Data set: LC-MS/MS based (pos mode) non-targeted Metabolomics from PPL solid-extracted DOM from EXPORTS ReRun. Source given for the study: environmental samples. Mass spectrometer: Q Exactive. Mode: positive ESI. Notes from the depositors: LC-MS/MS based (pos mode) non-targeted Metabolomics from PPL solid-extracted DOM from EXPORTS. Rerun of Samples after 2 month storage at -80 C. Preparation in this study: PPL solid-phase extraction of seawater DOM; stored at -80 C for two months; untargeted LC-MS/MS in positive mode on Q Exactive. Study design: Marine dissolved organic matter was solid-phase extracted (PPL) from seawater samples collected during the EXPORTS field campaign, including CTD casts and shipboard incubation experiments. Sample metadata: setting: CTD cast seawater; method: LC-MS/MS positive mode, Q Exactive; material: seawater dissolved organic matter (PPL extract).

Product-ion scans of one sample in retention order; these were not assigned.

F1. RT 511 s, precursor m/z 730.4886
mz,intensity
57.0707,2
74.0970,100
147.1857,14
183.1623,81
185.1593,17
292.2278,4
294.2268,3
401.2988,2
403.2923,2

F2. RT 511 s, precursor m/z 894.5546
mz,intensity
74.0970,86
147.1859,19
183.1624,100
185.1589,33
224.1699,9
292.2287,9
294.2235,8
347.2905,4
401.2921,16
402.7077,4
403.2938,21
481.5793,4
712.1316,4
818.1323,4

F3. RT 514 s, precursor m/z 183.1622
mz,intensity
56.9428,4
57.0705,10
72.9376,10
74.0970,100
81.0704,3
90.9479,4
95.0859,4
102.9485,3
113.9639,22
131.9743,11
141.9583,4
155.9746,5
159.9692,6
177.9557,3

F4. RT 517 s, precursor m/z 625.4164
mz,intensity
57.0706,4
65.0497,3
74.0970,100
75.1005,4
126.0595,3
147.1857,10
147.9691,4
183.1623,24
185.1591,38
212.7869,3
249.1909,3
488.1642,4

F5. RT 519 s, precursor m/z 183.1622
mz,intensity
56.9429,5
57.0706,9
72.9377,13
74.0970,100
90.9479,5
95.0859,5
98.9845,4
102.9482,4
113.9641,25
131.9743,14
141.9585,5
155.9748,5
159.9692,7
177.9558,3

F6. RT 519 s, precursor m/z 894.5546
mz,intensity
74.0971,80
109.9185,4
147.1855,13
154.1470,5
183.1624,100
185.1599,34
203.9698,4
292.2259,6
303.3364,5
401.2925,19
403.2913,27
790.4665,5

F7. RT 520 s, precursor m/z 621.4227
mz,intensity
57.0705,2
74.0970,100
147.1857,10
183.1623,51
185.1591,11
303.3337,2

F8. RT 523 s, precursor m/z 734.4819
mz,intensity
57.0707,3
74.0970,100
75.1002,5
133.0390,2
147.1857,12
183.1623,53
185.1593,48
294.2235,4
298.0611,2
303.3449,5
312.8204,2
364.9948,2
456.0156,2
719.1025,2

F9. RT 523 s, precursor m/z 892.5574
mz,intensity
74.0970,68
109.0131,5
122.0503,5
147.1854,7
183.1623,100
185.1591,13
218.8441,25
268.2479,5
269.0260,5
292.2285,10
315.7071,5
401.2942,28
403.2889,14
457.0865,5

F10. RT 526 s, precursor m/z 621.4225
mz,intensity
57.0707,1
74.0970,100
147.1858,9
183.1623,55
185.1594,14
287.8541,1

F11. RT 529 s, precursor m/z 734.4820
mz,intensity
74.0971,100
75.1002,2
97.0362,2
98.0210,2
147.1858,13
183.1624,50
184.1652,3
185.1594,47
294.2258,5
303.3288,6
403.2854,3
405.2850,2

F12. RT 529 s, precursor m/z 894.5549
mz,intensity
69.0942,5
74.0970,84
147.1855,18
183.1623,100
185.1596,35
219.8686,12
219.8949,6
273.2786,4
292.2282,6
294.2251,9
378.7821,4
401.2944,11
403.2917,25
405.2883,5

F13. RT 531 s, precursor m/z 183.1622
mz,intensity
56.9428,7
57.0707,13
72.9378,17
74.0970,100
81.0703,5
90.9479,6
95.0860,3
98.9844,4
113.9640,33
131.9743,16
141.9588,3
155.9746,7
159.9690,8
177.9556,4

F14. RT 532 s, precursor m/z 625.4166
mz,intensity
55.9819,3
74.0970,100
101.1270,3
124.9349,4
147.1853,10
183.1625,21
185.1593,39
303.3178,4
380.8319,3

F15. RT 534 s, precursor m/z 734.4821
mz,intensity
74.0970,100
75.1001,3
92.9683,2
147.1856,14
183.1622,49
184.1663,3
185.1592,42
186.1624,3
219.0439,5
219.0695,4
294.2249,3
303.3144,2
444.2580,2
613.3019,2

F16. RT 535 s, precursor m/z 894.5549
mz,intensity
74.0970,81
147.1855,18
183.1624,100
185.1585,29
222.0165,9
291.0726,4
292.2277,7
294.2272,4
384.9915,5
401.2937,20
403.2909,24
405.2854,6
573.9496,5
841.6384,5

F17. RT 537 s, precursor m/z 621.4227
mz,intensity
57.0705,1
74.0970,100
147.1855,10
183.1622,52
185.1593,14
520.9852,1

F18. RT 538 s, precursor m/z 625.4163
mz,intensity
74.0970,100
75.1001,5
144.0945,3
147.1856,9
183.1625,22
185.1590,34
189.9274,4
217.8220,17
217.8474,5
225.7798,4
249.9340,3
268.7570,3
303.3218,4

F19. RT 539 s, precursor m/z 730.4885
mz,intensity
57.0706,2
74.0970,100
147.1855,14
183.1623,91
184.1655,1
185.1595,18
217.9764,4
292.2285,5
294.2250,2
303.3316,1
401.2944,2
403.2921,2

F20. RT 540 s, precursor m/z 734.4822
mz,intensity
57.0705,2
74.0970,100
75.1003,2
86.9053,2
90.9403,2
147.1857,12
183.1624,44
185.1594,42
294.2235,4

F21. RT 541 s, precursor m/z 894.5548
mz,intensity
63.9664,4
74.0970,88
75.1006,4
130.9033,4
147.1854,19
156.8872,4
183.1622,100
185.1596,32
292.2267,5
303.3345,13
401.2938,14
403.2912,21
718.7100,4

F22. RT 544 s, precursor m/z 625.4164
mz,intensity
59.9596,3
74.0970,100
147.1856,9
183.1621,23
185.1594,31

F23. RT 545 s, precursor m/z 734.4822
mz,intensity
74.0970,100
75.1005,2
120.9462,2
147.1852,10
183.1623,51
184.1653,3
185.1594,48
186.1620,3
223.9171,3
294.2281,3

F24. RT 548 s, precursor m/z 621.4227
mz,intensity
57.0706,2
74.0970,100
75.1004,1
147.1857,9
183.1623,50
185.1595,12
303.3307,2
351.3400,1

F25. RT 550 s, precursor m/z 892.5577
mz,intensity
74.0970,68
147.1854,15
183.1621,100
185.1590,15
213.2364,4
219.8229,18
251.1876,4
292.2282,7
294.2240,5
401.2947,20
403.2912,14

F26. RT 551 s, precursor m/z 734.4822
mz,intensity
74.0970,100
75.1003,3
80.0302,1
147.1855,13
183.1623,46
184.1654,4
185.1593,46
220.9318,5
294.2242,2
294.6957,2
303.3344,2
403.2854,3
405.2870,3
571.0109,2

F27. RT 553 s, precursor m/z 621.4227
mz,intensity
57.0705,1
74.0970,100
75.1004,1
147.1856,9
183.1623,52
185.1592,12

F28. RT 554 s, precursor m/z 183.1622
mz,intensity
56.9429,5
57.0706,10
72.9377,10
74.0970,100
90.9483,5
98.9843,4
105.0340,13
113.9639,21
131.9742,11
137.0025,4
155.0850,5
155.9747,6
159.9688,8
168.0932,5

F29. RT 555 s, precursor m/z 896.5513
mz,intensity
74.0970,100
147.1855,14
183.1623,79
185.1590,54
196.9524,7
221.0182,21
294.2262,7
348.9614,7
403.2913,22
405.2919,9
495.5598,6

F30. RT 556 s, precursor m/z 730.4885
mz,intensity
57.0706,2
74.0970,100
147.1854,14
183.1622,87
184.1649,1
185.1593,16
292.2288,4
294.2249,2
303.3374,1
401.2921,2
403.2905,2

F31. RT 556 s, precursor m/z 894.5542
mz,intensity
74.0971,80
147.1860,15
157.8432,3
183.1624,100
185.1597,29
292.2266,6
294.2244,6
401.2943,13
403.2919,21
405.2874,5
726.6171,4

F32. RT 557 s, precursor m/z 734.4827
mz,intensity
57.0706,2
74.0970,100
75.1002,3
85.9222,2
89.9113,2
147.1856,11
183.1623,46
185.1592,40
217.9415,6
217.9672,5
294.2251,3
303.3352,3
387.4093,2
405.2870,2

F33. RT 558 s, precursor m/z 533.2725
mz,intensity
74.0970,27
115.1186,4
533.2717,100

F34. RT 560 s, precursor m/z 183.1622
mz,intensity
56.9429,5
57.0707,12
72.9376,11
74.0970,100
90.9482,6
105.0337,10
113.9640,26
118.9675,4
118.9917,4
131.9742,12
137.0034,4
141.9586,4
155.0858,5
159.9692,10

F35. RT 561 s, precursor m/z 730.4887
mz,intensity
57.0705,1
74.0970,100
147.1855,16
183.1623,95
185.1593,19
292.2288,6
294.2250,3
401.2906,2
403.2897,2

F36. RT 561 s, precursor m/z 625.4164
mz,intensity
57.0706,3
70.9142,3
74.0970,100
83.9643,3
147.1850,10
162.8426,3
183.1621,25
185.1595,31
186.9511,3
223.0177,8

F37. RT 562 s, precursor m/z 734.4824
mz,intensity
59.0498,3
74.0970,100
75.1003,3
147.1855,12
183.1622,60
184.1655,2
185.1594,47
186.1635,2
294.2250,4
303.3188,6
303.3546,4
403.2908,4
405.2908,3
487.7428,2

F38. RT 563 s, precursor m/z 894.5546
mz,intensity
74.0971,83
80.9410,3
147.1854,19
183.1623,100
185.1595,28
218.1120,22
292.2260,9
294.2250,6
303.3301,5
377.2995,5
401.2916,21
403.2918,26
424.2422,4
717.6343,4

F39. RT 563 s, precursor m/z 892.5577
mz,intensity
74.0971,77
143.1709,3
147.1854,15
183.1624,100
185.1590,16
271.7998,5
292.2306,7
401.2946,23
403.2915,12

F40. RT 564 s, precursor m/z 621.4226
mz,intensity
57.0705,2
74.0970,100
147.1858,11
183.1623,50
185.1593,13
303.3437,1
412.6529,1

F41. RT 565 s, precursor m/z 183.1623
mz,intensity
56.9429,5
57.0706,11
72.9378,13
74.0970,100
90.9482,7
105.0338,6
113.9640,28
118.9916,4
131.9745,17
137.0023,5
141.9587,5
155.0860,4
155.9749,6
159.9693,9

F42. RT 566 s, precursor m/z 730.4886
mz,intensity
57.0706,2
74.0970,100
75.1005,1
147.1857,12
183.1623,83
184.1655,1
185.1593,15
292.2268,4
294.2266,2
401.2960,2
403.2898,2

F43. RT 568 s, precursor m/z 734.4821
mz,intensity
53.9018,2
74.0970,100
147.1856,13
183.1625,55
184.1654,2
185.1593,49
292.2288,2
294.2243,3
321.1960,2
342.9254,2
403.2883,3
405.2838,4
620.9943,2

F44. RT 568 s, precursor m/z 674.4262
mz,intensity
74.0970,100
143.0142,5
147.1853,9
183.1618,40
185.1602,9
238.9673,5
303.3220,8

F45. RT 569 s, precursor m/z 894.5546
mz,intensity
74.0970,79
147.1851,18
183.1622,100
184.1666,4
185.1592,32
209.9930,4
284.0008,4
292.2286,9
294.2254,5
303.3358,4
393.9613,4
401.2935,14
403.2909,24
560.1651,4

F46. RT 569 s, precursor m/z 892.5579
mz,intensity
74.0971,59
147.1853,10
183.1622,100
185.1592,16
242.9673,4
292.2278,12
343.8354,3
401.2938,21
403.2904,12

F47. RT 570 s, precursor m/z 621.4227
mz,intensity
57.0707,1
74.0971,100
147.1857,9
183.1623,48
185.1591,13
220.8587,3

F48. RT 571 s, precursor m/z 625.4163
mz,intensity
74.0970,100
147.1858,8
149.1736,4
171.2187,3
183.1625,22
185.1594,28
219.7473,6
219.7735,13
330.0400,3
360.9642,3
493.3643,3

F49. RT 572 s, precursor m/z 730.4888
mz,intensity
57.0707,2
59.0499,2
74.0970,100
147.1856,14
183.1622,90
184.1659,1
185.1593,18
292.2293,5
294.2259,3
401.2957,3
403.2940,2

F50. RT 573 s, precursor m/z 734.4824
mz,intensity
57.0707,2
74.0970,100
75.1005,3
147.1857,13
183.1623,47
184.1660,3
185.1593,48
219.0273,8
269.0916,2
291.3150,2
294.2262,3
303.3399,3
405.2852,2
530.3010,2

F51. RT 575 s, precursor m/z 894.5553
mz,intensity
74.0970,71
147.1854,16
183.1622,100
185.1598,26
292.2287,6
294.2241,7
401.2929,16
403.2920,26
751.5421,4
888.8850,4

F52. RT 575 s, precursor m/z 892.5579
mz,intensity
74.0970,78
147.1854,14
183.1623,100
185.1594,12
258.2921,4
292.2278,7
401.2950,20
403.2935,9
632.8898,5

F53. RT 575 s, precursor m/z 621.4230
mz,intensity
57.0705,2
74.0970,100
102.9921,1
147.1857,9
183.1623,51
185.1592,14
617.7930,1

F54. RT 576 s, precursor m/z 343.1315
mz,intensity
55.0548,6
67.0549,6
69.0707,10
74.0966,7
107.0860,7
133.1018,6
161.0594,6
169.1022,7
183.1170,8
205.7858,7
231.1137,6
297.2206,8
325.1781,7
343.1303,100

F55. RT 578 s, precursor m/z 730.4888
mz,intensity
57.0707,1
74.0970,100
147.1857,14
183.1623,83
184.1652,1
185.1592,16
292.2269,5
294.2238,2
401.2959,1
403.2886,2

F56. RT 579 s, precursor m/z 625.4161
mz,intensity
59.9413,3
74.0970,100
147.1851,5
183.1621,24
185.1592,37
220.9656,14

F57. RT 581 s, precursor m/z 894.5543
mz,intensity
74.0970,81
147.1860,18
183.1624,100
185.1594,33
292.2258,6
294.2227,7
303.3330,5
310.0153,4
401.2917,15
403.2908,22
476.7934,4
511.4973,4
686.2629,4

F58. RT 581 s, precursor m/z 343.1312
mz,intensity
54.0271,5
57.0705,7
67.0548,5
69.0706,16
83.0862,10
95.0859,7
119.0852,6
121.1012,6
133.0645,12
214.0214,5
335.7594,6
343.1316,100

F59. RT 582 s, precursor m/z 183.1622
mz,intensity
56.9430,10
57.0706,8
72.9377,28
74.0970,100
90.9483,12
95.0863,6
105.0336,6
113.9639,70
118.9919,9
131.9745,26
137.0019,8
141.9588,10
155.9749,10
159.9689,19

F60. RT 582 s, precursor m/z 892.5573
mz,intensity
74.0970,66
147.1852,17
183.1623,100
185.1591,11
292.2276,11
310.7103,4
401.2940,24
403.2901,12
492.4863,4
643.5767,4
695.6558,3

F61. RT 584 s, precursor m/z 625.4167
mz,intensity
74.0970,100
75.1001,3
147.1848,8
183.1619,21
185.1594,34
282.7066,3
354.0040,4
447.2176,3
562.3235,4

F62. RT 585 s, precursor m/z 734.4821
mz,intensity
57.0706,2
74.0971,100
114.0270,2
147.1856,12
183.1626,49
185.1595,47
303.3348,2

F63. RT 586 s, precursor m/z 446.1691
mz,intensity
54.0757,4
57.0704,12
74.0970,100
81.0515,5

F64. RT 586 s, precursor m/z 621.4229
mz,intensity
57.0704,2
74.0970,100
147.1857,10
183.1623,55
185.1592,11
303.3285,1

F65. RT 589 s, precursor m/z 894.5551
mz,intensity
74.0970,97
90.0984,4
129.9554,4
147.1855,18
183.1624,100
184.1671,6
185.1592,39
206.9838,3
271.0564,4
401.2955,18
403.2924,24
712.2802,4
792.6165,4

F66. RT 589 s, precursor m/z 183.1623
mz,intensity
56.9429,9
57.0706,10
72.9378,31
74.0970,100
90.9480,13
105.0338,6
113.9640,63
118.9917,6
131.9745,29
137.0022,8
141.9588,10
148.9771,6
155.9745,10
159.9691,22

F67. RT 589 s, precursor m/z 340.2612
mz,intensity
57.0706,13
74.0970,100
98.9846,40
145.9240,3
155.0469,4
244.8237,2
271.9830,3
303.3260,7

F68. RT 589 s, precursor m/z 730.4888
mz,intensity
57.0706,1
74.0970,100
147.1857,14
183.1623,83
184.1644,1
185.1592,17
224.9494,1
292.2288,5
294.2249,2
401.2923,2
403.2897,2

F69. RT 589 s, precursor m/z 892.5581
mz,intensity
74.0971,68
82.9871,3
131.9810,3
147.1853,13
183.1624,100
185.1593,9
292.2268,10
294.2260,5
352.4300,4
364.6761,4
401.2941,22
403.2891,9

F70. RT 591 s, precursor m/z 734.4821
mz,intensity
74.0970,100
147.1855,14
175.0399,2
183.1623,48
185.1592,42
294.2252,4
303.3171,3
326.9411,2
405.2892,2
482.9233,2
484.0834,2
536.9335,2

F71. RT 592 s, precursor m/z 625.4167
mz,intensity
74.0970,100
75.1004,4
147.1857,7
183.1624,22
185.1591,27
220.8994,3
366.3634,3
485.8055,4

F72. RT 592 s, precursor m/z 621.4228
mz,intensity
57.0706,2
74.0970,100
147.1858,10
183.1623,53
185.1593,13
217.8665,1
217.8920,5
284.8892,1
303.3344,1
621.4189,9

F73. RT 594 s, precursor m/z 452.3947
mz,intensity
57.0706,11
74.0971,100
218.2122,9
243.8801,6
303.3162,7
395.2448,6

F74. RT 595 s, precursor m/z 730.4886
mz,intensity
57.0706,2
74.0971,100
75.1006,1
147.1857,14
183.1623,85
184.1660,1
185.1594,17
292.2289,5
294.2253,2
401.2941,2
403.2911,2

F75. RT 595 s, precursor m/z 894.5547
mz,intensity
74.0971,91
81.1138,4
147.1856,19
183.1623,100
185.1591,41
292.2267,4
294.2287,7
336.1303,4
401.2925,17
403.2912,16
405.2920,5
467.0552,4

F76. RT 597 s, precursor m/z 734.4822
mz,intensity
74.0970,100
75.1004,3
147.1854,13
150.1939,2
183.1624,50
184.1652,3
185.1593,45
294.2242,4
459.5403,2

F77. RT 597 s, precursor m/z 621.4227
mz,intensity
57.0705,2
74.0970,100
75.1006,1
147.1854,11
183.1623,54
184.1643,1
185.1595,13

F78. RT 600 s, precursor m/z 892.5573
mz,intensity
74.0970,64
120.8751,3
147.1855,13
170.8202,3
183.1623,100
185.1590,15
292.2281,8
294.2253,4
401.2917,24
403.2914,14
430.8572,3
508.5401,3

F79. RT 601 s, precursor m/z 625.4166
mz,intensity
74.0970,100
75.1003,7
147.1855,8
183.1625,22
185.1591,32
547.9200,4

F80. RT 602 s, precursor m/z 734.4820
mz,intensity
74.0971,100
75.1005,3
111.1445,2
147.1856,17
152.0602,2
183.1624,57
184.1653,5
185.1593,50
296.2221,2
303.3391,4
304.0238,2
403.2912,3
404.2054,2

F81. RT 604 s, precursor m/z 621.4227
mz,intensity
57.0705,2
74.0970,100
147.1857,11
183.1623,47
185.1592,11
303.3269,1

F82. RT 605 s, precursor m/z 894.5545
mz,intensity
74.0970,75
147.1854,13
183.1621,100
184.1664,5
185.1591,28
193.9739,4
224.7380,5
292.2286,9
294.2256,5
401.2954,14
403.2895,22
405.2876,6
447.8578,3
651.9719,3

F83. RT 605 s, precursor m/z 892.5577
mz,intensity
74.0970,75
128.8743,3
147.1857,16
183.1623,100
185.1591,10
224.2714,3
292.2281,6
294.2274,4
401.2934,26
403.2891,14
508.6915,3

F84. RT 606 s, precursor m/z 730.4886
mz,intensity
57.0706,2
74.0970,100
75.1002,1
147.1856,15
183.1623,91
185.1594,19
219.9765,3
292.2274,5
294.2253,2
401.2944,3
403.2906,2

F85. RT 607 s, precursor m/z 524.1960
mz,intensity
57.0707,10
74.0971,100
80.9483,9
85.9978,6
129.1050,5
217.9437,16
217.9696,19
229.0002,5
303.3362,10
410.7976,6
483.4550,6

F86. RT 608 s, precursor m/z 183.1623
mz,intensity
56.9429,15
57.0706,8
72.9377,35
74.0970,100
90.9481,17
97.9690,6
113.9639,82
118.9674,5
131.9742,31
141.9589,13
148.9769,6
155.9745,8
159.9692,27
177.9569,3

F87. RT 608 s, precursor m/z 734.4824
mz,intensity
57.0705,2
74.0970,100
75.1003,2
80.9486,2
103.0760,2
147.1856,16
183.1623,50
184.1651,2
185.1592,46
186.1613,2
222.2634,2
294.2240,4
365.4399,2
635.0629,2

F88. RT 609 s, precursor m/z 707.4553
mz,intensity
54.9254,4
73.0778,4
74.0970,24
175.8131,5
219.8839,15
279.1430,4
324.3904,4
507.2658,5
595.6570,4
707.4551,100

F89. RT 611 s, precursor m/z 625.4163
mz,intensity
57.0707,3
74.0970,100
87.9835,3
147.1860,10
183.1626,20
185.1595,32
187.1655,3
303.3339,3

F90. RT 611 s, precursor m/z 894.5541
mz,intensity
74.0970,100
101.9757,4
147.1853,16
183.1624,100
185.1594,28
190.9074,4
292.2266,8
294.2244,5
303.3208,7
401.2936,11
403.2909,19
880.8825,4

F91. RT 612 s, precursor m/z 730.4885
mz,intensity
57.0707,1
74.0970,100
147.1856,14
183.1622,88
184.1652,1
185.1591,19
218.1220,3
292.2282,5
294.2241,3
401.2946,3
403.2903,2
